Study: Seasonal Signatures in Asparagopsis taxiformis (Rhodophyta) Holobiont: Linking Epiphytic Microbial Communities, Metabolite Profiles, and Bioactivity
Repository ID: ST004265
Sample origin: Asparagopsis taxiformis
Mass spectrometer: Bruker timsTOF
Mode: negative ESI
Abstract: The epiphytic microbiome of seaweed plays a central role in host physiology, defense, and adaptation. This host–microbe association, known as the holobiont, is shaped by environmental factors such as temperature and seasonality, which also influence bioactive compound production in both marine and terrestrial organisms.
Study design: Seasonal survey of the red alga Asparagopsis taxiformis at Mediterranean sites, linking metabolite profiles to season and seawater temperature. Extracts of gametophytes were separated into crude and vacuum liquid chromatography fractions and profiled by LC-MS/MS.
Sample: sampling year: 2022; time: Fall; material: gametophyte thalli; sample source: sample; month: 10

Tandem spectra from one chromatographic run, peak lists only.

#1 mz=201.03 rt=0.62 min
Main peaks (> 20 %)	126.91

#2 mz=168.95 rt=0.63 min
Main peaks (> 20 %)	129.00

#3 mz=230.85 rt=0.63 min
Main peaks (> 20 %)	120.91,126.91

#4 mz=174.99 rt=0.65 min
Main peaks (> 20 %)	174.84

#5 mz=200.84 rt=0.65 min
Main peaks (> 20 %)	132.98,156.98,200.84

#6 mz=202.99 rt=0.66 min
Main peaks (> 20 %)	174.99

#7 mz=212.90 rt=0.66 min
Main peaks (> 20 %)	170.85
Other peaks (≤ 20 %)	212.89

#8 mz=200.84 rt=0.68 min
Main peaks (> 20 %)	120.91

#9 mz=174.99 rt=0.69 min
Main peaks (> 20 %)	114.97

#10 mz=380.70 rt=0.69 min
Main peaks (> 20 %)	126.90
Other peaks (≤ 20 %)	380.71

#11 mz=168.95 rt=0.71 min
Main peaks (> 20 %)	137.05

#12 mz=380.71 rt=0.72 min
Main peaks (> 20 %)	126.91,380.71

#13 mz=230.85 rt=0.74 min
Main peaks (> 20 %)	230.81

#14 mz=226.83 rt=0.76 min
Main peaks (> 20 %)	226.83

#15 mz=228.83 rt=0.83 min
Main peaks (> 20 %)	126.90,228.81

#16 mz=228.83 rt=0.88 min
Main peaks (> 20 %)	100.93,104.97

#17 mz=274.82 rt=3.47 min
Main peaks (> 20 %)	118.91,120.91

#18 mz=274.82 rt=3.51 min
Main peaks (> 20 %)	118.91,120.91

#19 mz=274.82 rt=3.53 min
Main peaks (> 20 %)	118.91,120.91,274.82

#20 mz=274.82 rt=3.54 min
Main peaks (> 20 %)	118.91,120.91,207.95

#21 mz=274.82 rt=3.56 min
Main peaks (> 20 %)	118.91,120.91

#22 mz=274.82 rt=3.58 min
Main peaks (> 20 %)	118.91,120.91

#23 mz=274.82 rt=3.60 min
Main peaks (> 20 %)	118.91,120.91

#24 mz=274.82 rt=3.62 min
Main peaks (> 20 %)	118.91,120.91

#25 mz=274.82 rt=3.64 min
Main peaks (> 20 %)	118.91,120.91,159.84,274.82

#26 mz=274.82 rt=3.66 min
Main peaks (> 20 %)	118.92,120.91,126.90

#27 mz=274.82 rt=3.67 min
Main peaks (> 20 %)	118.91,120.91

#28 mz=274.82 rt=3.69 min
Main peaks (> 20 %)	118.91,120.91
Other peaks (≤ 20 %)	119.92,159.84

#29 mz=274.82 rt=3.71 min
Main peaks (> 20 %)	118.91,120.91,159.83,274.82

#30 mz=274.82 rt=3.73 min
Main peaks (> 20 %)	118.91,120.91

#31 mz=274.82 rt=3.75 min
Main peaks (> 20 %)	118.91,120.91
Other peaks (≤ 20 %)	119.92,274.82

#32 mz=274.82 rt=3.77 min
Main peaks (> 20 %)	118.91,120.91

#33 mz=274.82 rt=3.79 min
Main peaks (> 20 %)	118.91,120.91
Other peaks (≤ 20 %)	274.82

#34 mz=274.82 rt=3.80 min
Main peaks (> 20 %)	118.91,120.91
Other peaks (≤ 20 %)	200.84,274.82

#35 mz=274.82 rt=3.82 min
Main peaks (> 20 %)	118.91,120.91,274.82

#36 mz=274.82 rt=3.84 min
Main peaks (> 20 %)	118.91,120.91
Other peaks (≤ 20 %)	119.92,194.88

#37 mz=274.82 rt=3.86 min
Main peaks (> 20 %)	118.92,120.91,274.99

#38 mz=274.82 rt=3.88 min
Main peaks (> 20 %)	118.91,120.91
Other peaks (≤ 20 %)	200.84,275.16

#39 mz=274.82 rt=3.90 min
Main peaks (> 20 %)	118.91,120.91,134.89
Other peaks (≤ 20 %)	274.82

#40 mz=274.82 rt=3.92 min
Main peaks (> 20 %)	118.91,120.91
Other peaks (≤ 20 %)	274.82

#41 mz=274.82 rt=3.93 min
Main peaks (> 20 %)	118.91,120.91
Other peaks (≤ 20 %)	200.83

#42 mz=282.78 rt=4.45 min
Main peaks (> 20 %)	160.84

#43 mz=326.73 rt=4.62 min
Main peaks (> 20 %)	158.85,160.84,184.82

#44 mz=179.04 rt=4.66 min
Main peaks (> 20 %)	108.02,178.84

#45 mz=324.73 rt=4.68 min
Main peaks (> 20 %)	158.85

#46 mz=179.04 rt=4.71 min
Main peaks (> 20 %)	120.02,178.85,179.03

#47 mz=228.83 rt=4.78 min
Main peaks (> 20 %)	188.94

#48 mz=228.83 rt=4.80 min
Main peaks (> 20 %)	126.91

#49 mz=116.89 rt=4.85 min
Main peaks (> 20 %)	116.93

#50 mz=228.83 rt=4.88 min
Main peaks (> 20 %)	122.97

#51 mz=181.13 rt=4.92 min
Main peaks (> 20 %)	180.84
Other peaks (≤ 20 %)	100.93,180.83,181.16

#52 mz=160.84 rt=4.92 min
Main peaks (> 20 %)	101.98

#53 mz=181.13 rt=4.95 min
Main peaks (> 20 %)	180.84

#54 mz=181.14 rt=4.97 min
Main peaks (> 20 %)	180.84

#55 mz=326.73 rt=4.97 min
Main peaks (> 20 %)	158.85,160.84
Other peaks (≤ 20 %)	162.84

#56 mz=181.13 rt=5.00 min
Main peaks (> 20 %)	180.84,181.16

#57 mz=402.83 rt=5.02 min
Main peaks (> 20 %)	126.90,126.91,158.84,160.84,326.72,377.32,402.83

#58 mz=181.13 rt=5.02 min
Main peaks (> 20 %)	100.93,180.84,181.16

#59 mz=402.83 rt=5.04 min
Main peaks (> 20 %)	126.91,158.85,160.84,326.72,402.83
Other peaks (≤ 20 %)	343.82

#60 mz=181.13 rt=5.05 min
Main peaks (> 20 %)	100.93,180.84

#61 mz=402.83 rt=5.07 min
Main peaks (> 20 %)	126.91,158.84,160.84,402.83
Other peaks (≤ 20 %)	172.84,182.82,252.75,326.73,343.82

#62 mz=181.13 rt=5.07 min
Main peaks (> 20 %)	180.84

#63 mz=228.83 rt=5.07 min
Main peaks (> 20 %)	126.91
